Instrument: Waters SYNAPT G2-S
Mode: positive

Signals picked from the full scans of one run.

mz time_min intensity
124.087 9.63 7.2e2
621.361 9.63 5.5e2
810.752 9.63 3.6e2
593.421 9.65 6.5e2
760.211 9.65 5.7e2
761.221 9.65 5.4e2
354.285 9.65 4.3e2
351.142 9.65 4.0e2
759.232 9.66 6.1e2
421.352 9.66 3.9e2
691.489 9.66 3.8e2
392.315 9.68 1.1e3
694.536 9.68 5.5e2
826.627 9.68 5.0e2
513.387 9.71 6.6e3
493.349 9.71 9.9e2
439.297 9.71 9.5e2
423.325 9.71 8.0e2
693.524 9.71 5.0e2
728.546 9.71 4.6e2
799.675 9.71 4.1e2
494.350 9.71 3.7e2
491.374 9.72 3.3e3
682.513 9.72 5.8e2
817.659 9.72 4.1e2
280.097 9.72 4.1e2
462.295 9.72 3.7e2
919.710 9.72 3.7e2
758.221 9.74 1.8e3
460.847 9.74 1.7e3
921.691 9.74 1.4e3
729.556 9.74 6.4e2
510.329 9.74 3.6e2
876.660 9.76 3.2e3
1020.779 9.76 5.6e2
727.543 9.76 3.9e2
483.370 9.76 3.6e2
832.636 9.78 4.1e3
519.405 9.78 8.9e2
688.505 9.78 7.7e2
510.891 9.78 6.0e2
335.167 9.78 4.2e2
788.609 9.79 3.7e3
644.457 9.79 1.9e3
728.553 9.79 6.5e2
684.527 9.79 5.7e2
772.577 9.79 5.3e2
557.405 9.79 4.3e2
744.583 9.81 3.3e3
593.345 9.81 7.7e2
640.498 9.81 5.1e2
258.280 9.81 5.0e2
726.541 9.81 4.9e2
489.291 9.81 4.8e2
622.445 9.81 3.7e2
577.373 9.83 5.2e2
848.755 9.83 3.5e2
700.557 9.85 2.9e3
549.417 9.85 5.5e2
347.316 9.85 4.9e2
793.586 9.85 4.9e2
594.369 9.85 4.6e2
761.213 9.85 4.4e2
838.637 9.85 3.6e2
656.531 9.86 3.1e3
489.209 9.86 9.3e2
402.358 9.86 5.1e2
858.707 9.86 3.6e2
612.505 9.88 3.1e3
406.328 9.88 9.3e2
601.442 9.88 5.8e2
738.571 9.88 5.2e2
391.341 9.88 5.1e2
702.534 9.88 3.7e2
524.452 9.90 2.9e3
496.420 9.90 6.5e2
844.700 9.90 3.6e2
419.373 9.91 3.4e3
353.303 9.91 9.3e2
453.441 9.91 5.6e2
628.499 9.91 4.7e2
517.334 9.91 4.4e2
273.168 9.91 4.0e2
760.228 9.93 6.3e2
870.659 9.93 4.2e2
149.024 9.95 3.2e3
584.472 9.95 9.7e2
540.449 9.95 8.7e2
829.674 9.95 4.2e2
409.272 9.98 3.7e3
548.426 9.98 1.9e3
540.444 9.98 8.9e2
824.766 9.98 8.9e2
822.752 9.98 8.6e2
539.912 9.98 7.9e2
335.124 9.98 5.2e2
896.769 9.98 4.6e2
495.309 9.98 3.8e2
665.390 9.98 3.7e2
355.285 9.99 8.5e2
817.666 9.99 8.5e2
514.532 9.99 6.6e2
583.405 9.99 5.6e2
841.659 9.99 5.0e2
830.670 9.99 4.2e2
790.595 9.99 3.8e2
829.724 9.99 3.6e2
279.093 10.01 1.8e3
395.206 10.01 8.4e2
857.698 10.01 7.7e2
869.697 10.01 7.2e2
815.650 10.01 7.0e2
704.547 10.01 6.8e2
919.704 10.01 6.4e2
917.701 10.01 5.7e2
801.690 10.01 5.6e2
871.714 10.01 5.6e2
815.709 10.01 5.3e2
258.281 10.01 5.2e2
828.709 10.01 5.0e2
823.314 10.01 4.9e2
663.453 10.01 4.7e2
813.694 10.01 4.4e2
733.531 10.01 4.2e2
658.511 10.01 4.0e2
855.679 10.01 3.9e2
839.706 10.01 3.7e2
236.168 10.01 3.6e2
831.682 10.03 9.4e2
703.548 10.03 9.2e2
843.684 10.03 8.2e2
732.519 10.03 8.1e2
845.697 10.03 8.0e2
654.514 10.03 6.7e2
516.424 10.03 5.6e2
733.544 10.03 5.4e2
776.537 10.03 5.3e2
729.560 10.03 5.0e2
489.291 10.03 5.0e2
801.631 10.03 4.6e2
804.658 10.03 4.5e2
664.510 10.03 4.0e2
712.605 10.03 4.0e2
856.686 10.03 3.9e2
905.685 10.03 3.7e2
675.516 10.03 3.6e2
719.522 10.05 1.1e3
550.340 10.05 5.4e2
853.725 10.05 4.1e2
173.079 10.05 3.7e2
686.201 10.06 1.4e3
506.315 10.06 5.8e2
827.701 10.06 4.3e2
621.374 10.08 9.1e2
814.596 10.08 3.9e2
684.202 10.10 2.4e3
311.294 10.10 7.9e2
605.397 10.10 4.6e2
698.593 10.10 4.1e2
810.743 10.10 3.6e2
685.204 10.11 1.8e3
473.399 10.11 1.7e3
758.223 10.11 5.6e2
720.526 10.11 4.6e2
511.355 10.13 1.6e3
490.424 10.13 5.0e2
509.323 10.15 8.0e2
533.307 10.15 6.0e2
733.518 10.15 4.7e2
796.729 10.15 3.6e2
338.342 10.17 2.6e3
796.738 10.17 7.1e2
516.430 10.17 5.3e2
577.442 10.18 2.0e3
351.142 10.18 3.8e2
577.446 10.20 2.5e3
964.763 10.20 6.6e2
682.512 10.20 6.1e2
568.930 10.20 4.8e2
789.623 10.20 3.6e2
746.550 10.22 5.3e2
871.721 10.22 5.3e2
577.341 10.22 5.1e2
395.167 10.22 4.7e2
891.670 10.22 3.8e2
726.021 10.25 2.3e3
747.533 10.25 1.7e3
824.772 10.25 9.1e2
810.754 10.25 8.4e2
829.671 10.25 7.1e2
808.736 10.25 6.7e2
439.195 10.25 5.6e2
462.290 10.25 5.5e2
795.727 10.25 4.6e2
745.540 10.25 4.4e2
577.517 10.25 4.1e2
701.524 10.25 4.1e2
469.329 10.25 4.1e2
855.740 10.25 4.0e2
787.621 10.25 3.9e2
